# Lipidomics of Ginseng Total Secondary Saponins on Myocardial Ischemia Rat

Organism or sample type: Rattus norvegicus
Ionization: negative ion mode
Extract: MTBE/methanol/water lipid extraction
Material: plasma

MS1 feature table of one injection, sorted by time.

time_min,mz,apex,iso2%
14.52,1016.809,3.8e3,-
14.56,855.662,2.1e3,-
14.56,852.580,2.1e3,-
14.56,804.564,1.7e3,-
14.56,899.584,1.7e3,-
14.58,856.598,3.0e3,-
14.58,568.363,2.7e3,-
14.58,505.333,2.3e3,-
14.58,768.710,2.1e3,-
14.59,1014.743,3.1e3,-
14.59,844.742,3.1e3,-
14.59,871.553,1.8e3,-
14.59,745.427,1.8e3,-
14.59,871.583,1.5e3,-
14.61,985.799,4.3e3,-
14.61,1011.815,3.8e3,-
14.61,927.680,1.2e3,-
14.63,1173.251,8.1e3,64
14.63,1191.286,4.4e3,-
14.63,1164.265,3.3e3,83
14.65,936.729,2.3e3,-
14.69,1017.812,2.5e3,-
14.70,716.475,3.7e3,-
14.70,828.570,2.0e3,-
14.70,801.452,1.6e3,-
14.72,833.647,5.6e3,-
14.72,837.572,1.3e3,-
14.79,964.728,7.0e3,-
14.79,894.549,3.8e3,-
14.79,937.709,3.6e3,-
14.79,832.596,1.4e3,-
14.81,905.579,2.0e3,-
14.83,947.737,4.5e3,-
14.83,990.743,3.4e3,-
14.94,896.773,3.1e3,-
14.96,707.555,2.8e3,-
15.03,923.737,4.4e3,-
15.03,913.708,3.2e3,-
15.05,940.727,7.8e3,-
15.05,966.743,6.4e3,-
15.05,939.724,3.2e3,-
15.05,820.741,2.3e3,-
15.07,898.581,2.8e3,-
15.07,610.419,2.3e3,-
15.07,923.586,1.9e3,-
15.09,745.484,2.1e3,-
15.10,1013.830,1.0e4,-
15.10,740.494,6.9e3,-
15.10,896.773,4.2e3,-
15.10,939.645,3.0e3,-
15.10,854.575,1.9e3,-
15.10,804.566,1.9e3,-
15.12,828.556,3.0e3,-
15.12,951.681,1.7e3,-
15.14,905.580,2.6e3,-
15.14,418.293,1.2e3,-
15.18,725.509,2.5e3,-
15.18,816.533,1.5e3,-
15.20,949.753,4.3e3,-
15.20,967.748,3.1e3,-
15.21,760.513,2.1e3,-
15.23,899.737,7.1e3,-
15.23,889.708,3.9e3,-
15.25,916.727,4.9e3,-
15.31,951.681,1.6e3,-
15.32,748.570,2.0e3,-
15.34,976.837,9.7e3,24
15.36,950.821,3.8e3,-
15.38,924.804,3.7e3,-
15.41,905.580,2.2e3,-
15.43,922.582,3.2e3,-
15.43,744.424,2.8e3,-
15.43,792.533,1.8e3,-
15.47,828.581,2.5e3,-
15.49,850.562,5.5e3,-
15.49,894.549,3.7e3,-
15.49,829.560,3.0e3,-
15.49,968.759,1.5e3,-
15.51,942.743,2.9e3,-
15.51,845.568,1.2e3,-
15.56,600.390,3.0e3,-
15.58,976.837,8.7e3,23
15.58,828.555,5.2e3,-
15.58,939.644,4.1e3,-
15.60,627.410,1.7e3,-
15.61,853.579,9.3e3,-
15.61,895.552,2.1e3,-
15.61,748.570,1.7e3,-
15.61,418.294,1.4e3,-
15.63,1119.911,2.0e3,-
15.65,791.491,4.0e3,-
15.71,964.837,3.1e3,-
15.71,610.419,2.6e3,-
15.74,901.752,8.1e3,-
15.74,918.743,6.9e3,-
15.74,891.723,6.7e3,-
15.74,944.759,2.5e3,-
15.85,923.584,2.4e3,-
15.85,828.580,1.7e3,-
15.85,899.584,1.7e3,-
